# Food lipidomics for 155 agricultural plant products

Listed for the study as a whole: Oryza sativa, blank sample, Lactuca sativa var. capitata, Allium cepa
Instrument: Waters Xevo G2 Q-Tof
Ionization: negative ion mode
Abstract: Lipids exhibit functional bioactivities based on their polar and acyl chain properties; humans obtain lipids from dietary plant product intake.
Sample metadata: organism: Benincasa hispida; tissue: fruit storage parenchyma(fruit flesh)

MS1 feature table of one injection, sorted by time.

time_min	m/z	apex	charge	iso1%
1.18	141.869	3.0e2	-	-
1.18	144.883	2.5e2	-	-
1.18	130.042	3.0e2	-	-
1.19	187.870	2.6e2	-	-
1.19	136.055	2.1e2	-	-
1.19	341.053	1.7e2	-	-
1.19	146.034	2.2e2	-	-
1.20	263.896	3.0e2	-	-
1.20	189.861	2.8e2	-	-
1.20	122.037	1.8e2	-	-
1.21	168.888	2.6e2	-	-
1.21	210.952	2.2e2	-	-
1.21	181.843	1.6e2	-	-
1.21	144.885	2.1e2	-	-
1.22	134.866	2.2e2	-	-
1.22	299.866	2.2e2	-	-
1.22	107.026	2.1e2	-	-
1.22	206.976	1.8e2	-	-
1.23	144.923	2.0e2	-	-
1.23	146.965	2.3e2	-	-
1.24	141.872	3.7e2	-	-
1.24	160.842	3.0e2	-	-
1.24	127.872	1.8e2	-	-
1.25	162.842	3.8e2	-	-
1.25	134.038	1.6e2	-	-
1.25	261.891	5.4e2	-	-
1.26	339.908	1.7e2	-	-
1.26	121.042	3.0e2	-	-
1.26	311.171	1.9e2	-	-
1.26	214.877	3.0e2	-	-
1.26	164.838	1.7e2	-	-
1.27	142.882	3.7e2	-	-
1.27	320.716	3.4e2	-	-
1.27	341.047	1.9e2	-	-
1.27	143.867	1.6e2	-	-
1.28	100.935	4.5e2	-	-
1.28	160.843	3.7e2	-	-
1.28	210.952	2.5e2	-	-
1.28	137.010	2.1e2	-	-
1.29	144.884	3.4e2	-	-
1.29	305.936	3.0e2	-	-
1.29	297.871	2.0e2	-	-
1.30	263.891	3.7e2	-	-
1.30	142.886	2.5e2	-	-
1.30	210.947	2.4e2	-	-
1.30	169.874	2.4e2	-	-
1.31	106.041	2.1e2	-	-
1.31	311.170	3.5e2	-	-
1.31	243.901	4.0e2	-	-
1.31	322.711	3.4e2	-	-
1.31	179.837	2.0e2	-	-
1.32	223.840	1.9e2	-	-
1.33	214.880	2.9e2	-	-
1.33	123.056	2.5e2	-	-
1.33	299.871	2.5e2	-	-
1.34	189.857	2.1e2	-	-
1.34	136.054	2.0e2	-	-
1.34	144.882	2.4e2	-	-
1.34	339.921	2.3e2	-	-
1.34	322.716	3.5e2	-	-
1.35	261.893	3.0e2	-	-
1.35	187.861	3.8e2	-	-
1.35	134.866	2.1e2	-	-
1.35	178.981	2.1e2	-	-
1.36	125.873	1.9e2	-	-
1.36	206.975	1.8e2	-	-
1.36	214.883	3.0e2	-	-
1.36	148.050	2.7e2	-	-
1.36	191.856	2.5e2	-	-
1.36	144.922	2.0e2	-	-
1.37	137.012	3.2e2	-	-
1.38	158.973	2.6e2	-	-
1.39	297.878	2.8e2	-	-
1.39	301.868	2.6e2	-	-
1.40	263.887	3.0e2	-	-
1.40	303.937	2.4e2	-	-
1.40	341.047	2.2e2	-	-
1.41	123.058	2.5e2	-	-
1.41	299.202	1.8e2	-	-
1.41	297.867	2.7e2	-	-
1.41	222.833	1.9e2	-	-
1.42	125.876	1.9e2	-	-
1.42	341.918	2.7e2	-	-
1.42	299.870	2.6e2	-	-
1.43	121.038	3.9e2	-	-
1.43	144.878	3.1e2	-	-
1.43	222.842	3.1e2	-	-
1.43	263.891	2.0e2	-	-
1.43	187.860	2.3e2	-	-
1.44	339.919	2.2e2	-	-
1.44	142.883	1.9e2	-	-
1.45	223.839	2.5e2	-	-
1.45	324.711	2.0e2	-	-
1.45	322.709	3.2e2	-	-
1.45	320.713	2.8e2	-	-
1.46	134.035	2.8e2	-	-
1.46	297.878	1.8e2	-	-
1.46	144.882	3.3e2	-	-
1.47	341.052	1.8e2	-	-
1.47	245.890	1.8e2	-	-
1.48	137.008	2.2e2	-	-
1.48	144.923	1.7e2	-	-
1.48	136.050	2.0e2	-	-
1.48	293.176	2.6e2	-	-
1.49	141.869	2.7e2	-	-
1.49	263.894	2.5e2	-	-
1.49	162.837	3.7e2	-	-
1.49	142.878	3.0e2	-	-
1.50	299.867	3.5e2	-	-
1.50	339.912	3.3e2	-	-
1.50	245.900	2.2e2	-	-
1.50	189.857	3.0e2	-	-
1.50	106.043	2.0e2	-	-
1.50	322.719	2.8e2	-	-
1.51	297.868	4.9e2	-	-
1.51	199.809	4.6e2	-	-
1.51	169.875	2.5e2	-	-
1.51	134.032	2.6e2	-	-
1.51	130.043	2.1e2	-	-
1.51	144.879	1.6e2	-	-
1.52	195.806	3.0e2	-	-
1.52	259.819	2.4e2	-	-
1.52	324.706	1.6e2	-	-
1.53	220.850	2.6e2	-	-
1.53	122.033	2.0e2	-	-
1.53	305.936	1.8e2	-	-
1.53	210.952	3.8e2	-	-
1.53	148.053	2.5e2	-	-
1.54	320.719	5.5e2	-	-
1.54	142.884	3.0e2	-	-
1.54	163.848	1.6e2	-	-
1.54	559.312	4.0e2	-	-
1.54	245.897	3.0e2	-	-
1.54	125.873	2.4e2	-	-
1.55	137.006	3.7e2	-	-
1.55	669.455	3.3e2	-	-
1.55	121.042	2.3e2	-	-
1.55	107.026	1.6e2	-	-
1.55	299.204	1.6e2	-	-
1.56	168.887	2.5e2	-	-
1.56	146.881	1.8e2	-	-
1.56	263.890	3.0e2	-	-
1.56	343.911	1.8e2	-	-
1.57	325.187	5.4e2	-	-
1.57	144.924	2.6e2	-	-
1.57	261.896	4.9e2	-	-
1.57	299.862	2.4e2	-	-
1.58	320.713	3.9e2	-	-
1.58	144.883	2.6e2	-	-
1.58	259.817	2.4e2	-	-
1.58	134.865	1.6e2	-	-
1.58	199.804	3.9e2	-	-
1.59	255.823	5.6e2	-	-
1.59	243.902	2.1e2	-	-
1.60	261.891	3.5e2	-	-
1.60	158.977	3.3e2	-	-
1.60	121.040	2.3e2	-	-
1.61	216.879	2.6e2	-	-
1.61	223.842	2.5e2	-	-
1.61	136.050	1.9e2	-	-
1.62	187.864	5.0e2	-	-
1.62	245.891	1.6e2	-	-
1.62	189.858	2.5e2	-	-
1.63	322.715	4.5e2	-	-
1.63	223.838	3.5e2	-	-
1.63	119.025	2.3e2	-	-
1.63	667.068	3.1e2	-	-
1.63	132.869	1.7e2	-	-
1.63	107.025	2.8e2	-	-
1.63	259.813	2.0e2	-	-
1.64	158.976	2.4e2	-	-
1.65	199.803	3.8e2	-	-
1.65	341.910	2.2e2	-	-
1.65	297.877	1.9e2	-	-
1.65	106.043	1.8e2	-	-
1.66	160.842	3.8e2	-	-
1.66	476.279	2.4e2	-	-
1.66	136.050	2.7e2	-	-
1.66	187.855	1.6e2	-	-
1.67	257.817	4.2e2	-	-
1.67	124.052	2.9e2	-	-
1.67	123.056	2.2e2	-	-
1.69	299.866	3.2e2	-	-
1.70	146.967	2.0e2	-	-
1.71	187.860	4.5e2	-	-
1.71	199.804	4.2e2	-	-
1.71	324.717	4.0e2	-	-
1.71	297.868	3.5e2	-	-
1.71	303.937	2.2e2	-	-
1.71	178.980	1.6e2	-	-
1.72	158.975	3.4e2	-	-
1.72	144.923	1.9e2	-	-
1.73	245.897	1.6e2	-	-
1.73	320.718	3.6e2	-	-
1.73	476.273	1.7e2	-	-
1.74	141.870	1.8e2	-	-
1.75	341.908	1.7e2	-	-
1.75	144.883	3.8e2	-	-
1.75	476.285	2.6e2	-	-
1.76	303.948	2.1e2	-	-
